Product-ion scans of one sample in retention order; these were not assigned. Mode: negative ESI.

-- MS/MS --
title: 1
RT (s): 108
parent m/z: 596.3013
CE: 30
m/z	I(rel) %
275.197	100
273.185	49
84.010	47
253.091	37
40.023	33
273.198	15

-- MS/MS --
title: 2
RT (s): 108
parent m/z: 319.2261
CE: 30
m/z	I(rel) %
59.017	100

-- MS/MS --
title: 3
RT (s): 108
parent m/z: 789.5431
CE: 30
m/z	I(rel) %
782.619	100
789.539	70
61.989	54
602.551	17
782.585	12
620.565	7
464.305	5
753.557	5

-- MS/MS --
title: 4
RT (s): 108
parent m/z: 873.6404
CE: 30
m/z	I(rel) %
873.643	100
61.989	66
720.492	6
813.662	5
794.614	4
813.631	3
823.607	2
810.637	2

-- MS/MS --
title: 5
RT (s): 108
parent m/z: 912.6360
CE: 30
m/z	I(rel) %
808.631	100
912.635	87
103.005	19
723.530	15
723.500	7
873.655	6
810.658	5
862.528	5
722.528	4
75.008	3

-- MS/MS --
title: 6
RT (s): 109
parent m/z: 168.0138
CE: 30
m/z	I(rel) %
95.935	100

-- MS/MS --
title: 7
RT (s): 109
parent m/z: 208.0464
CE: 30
m/z	I(rel) %
123.029	100
61.987	33

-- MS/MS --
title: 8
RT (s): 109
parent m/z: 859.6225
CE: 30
m/z	I(rel) %
61.989	100
859.611	90
785.575	29
778.573	13
809.631	11
799.650	8
796.633	8
799.618	6
812.656	5
785.618	4
783.595	4
740.553	3
809.597	3

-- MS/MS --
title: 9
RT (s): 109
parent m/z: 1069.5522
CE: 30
m/z	I(rel) %
1069.557	100
810.647	5
272.027	1

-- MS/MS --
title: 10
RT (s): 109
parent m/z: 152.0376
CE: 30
m/z	I(rel) %
79.960	100
152.034	25
122.036	19
59.016	5
114.936	3

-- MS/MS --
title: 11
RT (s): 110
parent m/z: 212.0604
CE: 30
m/z	I(rel) %
59.015	100
79.957	41
138.022	33

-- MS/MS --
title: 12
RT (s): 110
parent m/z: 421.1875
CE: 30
m/z	I(rel) %
163.071	100
84.007	72
59.013	45

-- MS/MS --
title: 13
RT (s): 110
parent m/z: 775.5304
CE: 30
m/z	I(rel) %
61.990	100
715.565	43
265.144	15

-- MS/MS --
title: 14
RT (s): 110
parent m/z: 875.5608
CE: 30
m/z	I(rel) %
722.517	100
61.989	20
720.485	12
722.483	12
845.646	11
845.594	9
823.585	9
845.611	6
771.623	5
722.557	5

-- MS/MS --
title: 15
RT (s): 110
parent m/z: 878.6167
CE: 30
m/z	I(rel) %
804.593	100
878.625	13
796.635	6
722.513	6
725.515	5
776.542	4
818.569	4

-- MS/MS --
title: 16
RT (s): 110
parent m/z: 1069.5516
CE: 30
m/z	I(rel) %
1069.552	100
1009.567	1
274.010	1

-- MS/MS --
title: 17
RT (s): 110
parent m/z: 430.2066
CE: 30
m/z	I(rel) %
61.989	100

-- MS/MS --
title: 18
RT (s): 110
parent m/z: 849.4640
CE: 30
m/z	I(rel) %
849.465	100
782.620	4
811.658	3
775.555	2
782.595	2
705.459	1
458.274	1
657.482	1
764.580	1
706.495	1
658.499	1
782.669	1
61.987	1

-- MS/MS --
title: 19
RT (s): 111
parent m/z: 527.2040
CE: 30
m/z	I(rel) %
483.219	100
455.226	17
464.313	12
468.202	11
527.199	9
468.177	7
61.989	4

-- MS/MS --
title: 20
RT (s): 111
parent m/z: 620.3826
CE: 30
m/z	I(rel) %
327.234	100
546.334	86
593.367	38
218.103	35
201.153	19
283.245	13
59.013	10
229.194	7

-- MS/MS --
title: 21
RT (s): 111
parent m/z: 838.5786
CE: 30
m/z	I(rel) %
752.557	100
764.528	99
778.582	31
778.556	24
776.556	15
838.573	13
777.573	13
826.596	11
301.219	7
838.591	7
705.475	7
826.560	5
781.572	5
778.620	5
779.582	3

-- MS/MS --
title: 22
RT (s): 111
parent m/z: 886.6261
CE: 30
m/z	I(rel) %
782.615	100
886.623	77
103.002	17
812.594	16
824.627	10
782.567	7
752.587	7
812.674	6
796.537	6
826.637	4
776.571	4
159.037	3

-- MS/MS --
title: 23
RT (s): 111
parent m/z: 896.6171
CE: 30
m/z	I(rel) %
822.602	100
792.589	12
733.535	11
777.579	10
811.637	9
734.538	7
896.625	4
777.552	4
896.614	3

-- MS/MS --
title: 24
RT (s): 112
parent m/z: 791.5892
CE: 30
m/z	I(rel) %
755.579	100
61.989	69
709.516	67
712.517	60
717.517	54
757.511	48
283.249	38
255.234	28
331.255	23
327.231	23
759.557	14
328.227	9

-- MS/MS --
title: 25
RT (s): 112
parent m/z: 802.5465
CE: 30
m/z	I(rel) %
752.559	100
802.555	21
750.551	13
728.562	13
752.610	7
784.528	4
303.237	4
466.315	3

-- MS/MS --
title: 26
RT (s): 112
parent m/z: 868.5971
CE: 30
m/z	I(rel) %
794.567	100
808.631	19
868.599	15
778.574	13
764.568	11
706.492	9
783.616	6
679.462	5
705.470	4
747.489	3

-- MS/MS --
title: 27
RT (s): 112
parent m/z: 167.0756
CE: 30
m/z	I(rel) %
108.023	100
69.038	80
59.018	25

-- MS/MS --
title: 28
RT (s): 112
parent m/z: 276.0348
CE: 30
m/z	I(rel) %
122.959	100
150.056	55
79.956	36
40.021	34
84.014	33
87.009	25
61.989	14
122.979	10

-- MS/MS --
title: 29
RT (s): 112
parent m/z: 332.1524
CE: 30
m/z	I(rel) %
59.016	100

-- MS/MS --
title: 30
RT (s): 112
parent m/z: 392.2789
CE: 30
m/z	I(rel) %
142.049	100
258.124	18
74.024	13
271.205	12
61.986	9
83.050	7

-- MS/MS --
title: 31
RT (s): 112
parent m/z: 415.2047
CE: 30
m/z	I(rel) %
271.207	100
59.012	63
61.989	44
253.217	41
135.082	20

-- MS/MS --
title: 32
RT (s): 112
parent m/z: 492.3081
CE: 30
m/z	I(rel) %
492.304	100
403.257	8
256.230	4
421.285	4
152.997	3
247.080	3
267.247	3
168.004	2
265.152	1
149.999	1
61.990	1
78.959	1
421.249	1

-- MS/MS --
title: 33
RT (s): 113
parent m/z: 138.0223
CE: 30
m/z	I(rel) %
79.959	100
138.023	7
108.021	7
45.995	5

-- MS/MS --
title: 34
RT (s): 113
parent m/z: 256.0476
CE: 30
m/z	I(rel) %
96.960	100
182.050	90
59.014	70
93.972	32
75.007	31
79.959	29
152.040	22
138.021	8
45.001	6
61.990	4
102.999	3

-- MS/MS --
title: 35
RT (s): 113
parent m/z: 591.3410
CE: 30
m/z	I(rel) %
564.323	100
591.333	40
514.281	18
532.296	16
514.315	13
393.247	9

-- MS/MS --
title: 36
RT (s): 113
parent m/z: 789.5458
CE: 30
m/z	I(rel) %
61.989	100
726.551	27
789.538	9
546.472	5
729.561	5

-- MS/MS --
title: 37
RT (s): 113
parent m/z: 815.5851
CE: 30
m/z	I(rel) %
755.582	100
754.574	40
815.596	31
755.619	19
741.504	15
61.987	9
87.013	5

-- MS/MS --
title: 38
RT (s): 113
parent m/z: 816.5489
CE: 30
m/z	I(rel) %
712.534	100
742.533	42
756.587	34
726.544	20
766.538	19
103.001	18
783.617	18
742.590	17
279.239	10
347.264	8
784.532	7
742.511	7
712.572	7
782.503	5
766.566	5

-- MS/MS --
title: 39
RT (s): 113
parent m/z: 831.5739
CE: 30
m/z	I(rel) %
781.601	100
831.582	57
727.555	54
757.578	32
779.587	14
103.002	10
61.988	9
726.572	8
726.511	6
769.572	6
780.587	5
303.239	4
816.562	4
755.579	4
75.009	3

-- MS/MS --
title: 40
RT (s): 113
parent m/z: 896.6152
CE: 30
m/z	I(rel) %
822.600	100
792.582	16
733.516	15
896.616	12
734.524	10
777.575	5
707.490	4
775.529	4

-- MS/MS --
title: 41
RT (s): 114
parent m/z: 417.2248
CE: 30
m/z	I(rel) %
381.261	100
273.229	100
255.232	53
299.205	51
59.016	49
255.216	44
335.213	27
387.277	22
61.992	14
399.206	7

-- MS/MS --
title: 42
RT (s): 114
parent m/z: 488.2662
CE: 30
m/z	I(rel) %
273.226	100
335.219	75
317.209	45
299.203	19
255.206	10
59.015	6
277.212	6
135.085	5
335.252	5
138.024	5
291.234	5
61.987	4

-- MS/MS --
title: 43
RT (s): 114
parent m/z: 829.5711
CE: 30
m/z	I(rel) %
755.577	100
829.571	68
752.559	43
708.505	21
61.989	21
779.578	20
767.574	18
709.516	16
754.581	7
777.558	4
776.566	4
682.493	4
754.551	4
770.508	3
753.549	3

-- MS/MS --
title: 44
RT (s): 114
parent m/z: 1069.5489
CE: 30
m/z	I(rel) %
1069.561	100
829.574	1
755.556	1
755.594	1
1066.140	1

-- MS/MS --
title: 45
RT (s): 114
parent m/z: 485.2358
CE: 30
m/z	I(rel) %
381.276	100
249.186	73
137.058	60
253.094	37
139.075	24
135.028	24
95.048	15
89.028	15
75.009	13
135.033	12
133.069	12
125.059	6
113.066	5

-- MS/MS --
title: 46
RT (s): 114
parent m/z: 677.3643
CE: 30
m/z	I(rel) %
541.330	100
555.334	41
523.325	39
249.183	27
59.016	7

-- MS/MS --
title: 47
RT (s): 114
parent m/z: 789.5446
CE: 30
m/z	I(rel) %
61.989	100
789.547	12
707.497	8
729.578	8
762.520	7
762.504	5

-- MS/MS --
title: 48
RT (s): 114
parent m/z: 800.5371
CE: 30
m/z	I(rel) %
750.545	100
726.541	11
301.218	7
712.521	6
800.548	6
740.569	3

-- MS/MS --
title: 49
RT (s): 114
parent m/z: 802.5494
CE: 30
m/z	I(rel) %
752.558	100
750.546	18
728.548	11
784.536	4
303.231	3

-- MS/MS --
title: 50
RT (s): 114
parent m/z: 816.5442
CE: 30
m/z	I(rel) %
712.537	100
816.550	63
742.534	29
103.002	24
766.566	18
784.560	11
755.568	8
766.530	6
752.580	6
75.010	6
742.501	5
756.596	5
347.260	4
756.569	4
327.224	3

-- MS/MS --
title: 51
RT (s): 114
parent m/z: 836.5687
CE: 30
m/z	I(rel) %
776.560	100
762.500	97
784.570	41
836.581	27
786.560	26
331.262	17
762.467	15
637.935	14
474.336	12

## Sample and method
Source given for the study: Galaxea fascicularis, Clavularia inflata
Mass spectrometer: ABI Sciex 6600 TripleTOF
Sample: method: HILIC, negative mode; material: whole coral holobiont; time: 72 h; treatment: control (27 °C); chromatography: HILIC; ACQUITY UPLC BEH Amide (100 x 2.1mm,1.7um)
Title: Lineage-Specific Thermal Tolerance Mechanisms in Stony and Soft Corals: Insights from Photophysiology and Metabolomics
